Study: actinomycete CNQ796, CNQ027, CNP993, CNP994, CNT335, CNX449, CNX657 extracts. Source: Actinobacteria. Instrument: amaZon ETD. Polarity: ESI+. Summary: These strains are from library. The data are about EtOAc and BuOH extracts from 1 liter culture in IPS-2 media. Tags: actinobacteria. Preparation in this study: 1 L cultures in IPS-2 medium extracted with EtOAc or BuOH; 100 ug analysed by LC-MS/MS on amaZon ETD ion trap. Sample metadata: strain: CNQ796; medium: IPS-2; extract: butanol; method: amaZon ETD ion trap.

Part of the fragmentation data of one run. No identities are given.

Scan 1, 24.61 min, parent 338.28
107.63,6 | 111.63,6 | 135.38,8 | 144.69,8 | 154.00,8 | 156.38,11 | 163.26,6 | 205.32,11 | 212.44,5 | 219.25,6 | 225.35,9 | 226.38,8 | 233.33,10 | 245.25,7 | 247.27,8 | 279.30,9 | 281.00,7 | 291.19,7 | 292.92,6 | 293.36,8 | 298.11,14 | 300.85,20 | 301.30,6 | 302.80,17 | 303.32,96 | 303.54,14 | 304.33,27 | 309.38,9 | 314.89,22 | 319.27,23 | 320.31,11 | 321.34,100 | 321.53,21 | 322.34,27 | 329.39,8 | 330.25,11

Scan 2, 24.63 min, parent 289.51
145.51,1 | 160.63,1 | 161.26,3 | 177.26,18 | 210.12,1 | 231.12,1 | 233.22,100 | 233.42,19 | 234.20,5 | 235.02,3 | 238.63,2 | 239.76,1 | 243.12,1 | 244.06,2 | 244.38,1 | 245.26,2 | 248.00,2 | 248.88,2 | 251.05,3 | 263.13,3 | 265.88,2 | 266.88,3 | 270.22,2 | 271.18,7 | 272.33,2 | 272.76,3 | 273.32,2 | 279.01,4 | 286.00,1 | 287.88,3

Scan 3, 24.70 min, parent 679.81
367.26,7 | 371.24,8 | 437.26,10 | 445.12,7 | 449.02,11 | 487.52,7 | 504.26,7 | 506.53,18 | 507.51,10 | 523.54,10 | 524.57,9 | 533.62,7 | 537.61,62 | 537.83,21 | 538.58,45 | 539.67,12 | 545.31,12 | 592.01,9 | 603.55,9 | 604.42,10 | 621.46,12 | 643.95,7 | 644.53,8 | 652.38,10 | 659.91,12 | 660.65,11 | 661.37,10 | 662.64,14 | 663.79,9 | 664.62,14 | 665.76,14 | 669.52,20 | 673.13,11 | 677.48,14 | 679.52,100 | 679.78,33

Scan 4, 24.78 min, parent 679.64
244.38,5 | 281.76,5 | 429.23,5 | 437.23,24 | 453.07,10 | 492.50,5 | 506.49,12 | 516.34,6 | 523.64,9 | 524.47,6 | 537.56,100 | 537.81,10 | 538.51,28 | 538.80,9 | 545.34,9 | 546.32,5 | 558.38,6 | 566.51,6 | 589.07,6 | 591.26,6 | 598.13,7 | 621.39,12 | 635.53,6 | 636.33,6 | 637.52,8 | 638.86,10 | 642.69,11 | 648.00,5 | 660.54,8 | 661.44,13 | 661.98,10 | 668.76,10 | 677.48,35 | 677.78,7 | 679.49,70 | 679.74,7

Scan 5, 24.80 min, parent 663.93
290.91,6 | 337.38,15 | 339.41,71 | 437.20,52 | 475.33,18 | 495.34,34 | 496.34,26 | 501.27,11 | 523.55,11 | 546.57,7 | 551.36,93 | 552.38,34 | 553.29,15 | 601.68,7 | 604.65,8 | 606.01,8 | 607.44,100 | 607.67,10 | 608.47,30 | 609.45,19 | 611.41,7 | 623.76,7 | 627.30,7 | 629.68,10 | 644.31,13 | 645.28,35 | 645.79,8 | 646.64,16 | 647.32,59 | 649.57,7 | 650.06,18 | 651.63,8 | 653.54,30 | 654.04,22 | 655.54,9 | 657.51,6

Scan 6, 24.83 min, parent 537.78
286.26,17 | 308.23,24 | 331.26,32 | 369.21,43 | 387.26,23 | 408.26,35 | 413.26,21 | 420.76,19 | 422.22,20 | 442.14,20 | 462.16,24 | 477.27,16 | 479.16,24 | 480.27,17 | 482.39,26 | 492.76,16 | 500.36,30 | 501.72,26 | 506.26,18 | 507.10,48 | 509.14,19 | 510.25,26 | 514.58,32 | 516.25,22 | 518.23,21 | 518.81,23 | 519.62,35 | 520.27,100 | 521.16,42 | 521.62,18 | 522.48,52 | 523.13,47 | 525.63,50 | 526.26,56 | 526.76,17 | 528.86,49

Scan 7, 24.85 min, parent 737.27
331.25,26 | 423.31,24 | 423.63,19 | 437.51,30 | 505.31,25 | 506.40,13 | 541.02,22 | 546.71,29 | 547.72,30 | 554.76,20 | 603.29,31 | 615.38,14 | 618.76,14 | 622.42,19 | 646.04,21 | 654.43,23 | 666.76,14 | 672.83,35 | 692.13,16 | 699.34,19 | 700.41,19 | 701.65,16 | 702.50,22 | 703.20,15 | 704.43,21 | 710.01,15 | 714.38,19 | 717.39,48 | 718.01,46 | 718.70,16 | 726.24,14 | 727.38,18 | 728.32,14 | 729.56,20 | 735.60,15 | 737.58,100

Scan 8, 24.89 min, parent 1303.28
403.38,2 | 445.05,4 | 607.14,14 | 609.13,6 | 619.38,2 | 652.01,4 | 712.88,3 | 716.78,8 | 722.00,3 | 768.38,8 | 877.13,16 | 974.26,3 | 976.78,3 | 977.86,4 | 1031.38,6 | 1036.66,5 | 1070.38,16 | 1115.76,14 | 1128.76,6 | 1182.38,19 | 1184.26,6 | 1207.88,16 | 1218.64,17 | 1226.39,5 | 1235.76,10 | 1246.89,6 | 1259.13,7 | 1259.88,7 | 1262.39,4 | 1265.04,20 | 1266.12,2 | 1271.63,100 | 1281.63,90 | 1283.54,3 | 1284.38,2 | 1286.50,4

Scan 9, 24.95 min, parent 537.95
285.36,57 | 347.26,26 | 352.01,23 | 356.13,23 | 364.26,22 | 369.17,48 | 379.28,22 | 394.10,33 | 424.73,40 | 439.38,26 | 456.35,22 | 462.07,22 | 475.31,25 | 483.69,52 | 484.76,22 | 489.33,25 | 491.39,27 | 496.32,30 | 497.38,45 | 500.61,54 | 502.05,23 | 503.77,37 | 505.63,25 | 507.30,27 | 509.61,21 | 510.05,32 | 512.31,47 | 513.23,33 | 518.22,44 | 519.47,50 | 521.04,28 | 521.81,31 | 526.14,82 | 527.06,100 | 527.88,28 | 530.00,31

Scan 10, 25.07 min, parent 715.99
217.26,32 | 349.18,45 | 361.89,33 | 437.19,100 | 530.26,27 | 552.63,21 | 570.51,23 | 574.39,25 | 575.50,50 | 593.88,31 | 602.56,34 | 624.34,40 | 626.29,78 | 640.63,36 | 652.88,21 | 657.55,28 | 658.43,39 | 662.56,42 | 678.61,59 | 679.47,50 | 680.58,23 | 682.51,38 | 686.51,33 | 689.00,24 | 690.88,26 | 691.85,34 | 694.26,76 | 695.77,21 | 697.45,41 | 698.24,45 | 698.76,57 | 700.34,34 | 701.51,21 | 705.06,57 | 705.68,53 | 709.13,22

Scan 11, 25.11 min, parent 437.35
180.26,4 | 250.28,4 | 299.32,5 | 301.32,4 | 303.17,100 | 304.13,13 | 315.25,4 | 336.83,5 | 351.26,7 | 354.05,4 | 357.43,29 | 358.44,18 | 371.33,5 | 378.66,4 | 380.02,6 | 383.29,9 | 396.86,4 | 403.34,6 | 405.37,9 | 406.92,4 | 409.25,4 | 411.11,15 | 413.26,4 | 415.64,5 | 417.78,4 | 419.24,17 | 419.93,7 | 420.35,8 | 420.84,10 | 421.35,39 | 421.64,10 | 422.34,6 | 422.59,4 | 423.88,12 | 425.01,4 | 427.22,4

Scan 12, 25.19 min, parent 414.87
119.50,53 | 136.22,8 | 149.51,11 | 151.39,9 | 181.26,9 | 259.20,10 | 266.51,8 | 277.16,22 | 278.10,12 | 279.15,8 | 295.14,82 | 300.51,9 | 301.19,14 | 303.11,13 | 315.05,8 | 340.26,9 | 341.25,8 | 349.36,8 | 353.26,23 | 367.25,13 | 371.22,9 | 378.13,8 | 380.22,18 | 380.68,22 | 381.35,7 | 391.67,17 | 393.70,14 | 395.41,58 | 395.71,21 | 396.34,30 | 397.27,100 | 397.56,24 | 398.00,9 | 399.05,13 | 399.33,8 | 400.23,9
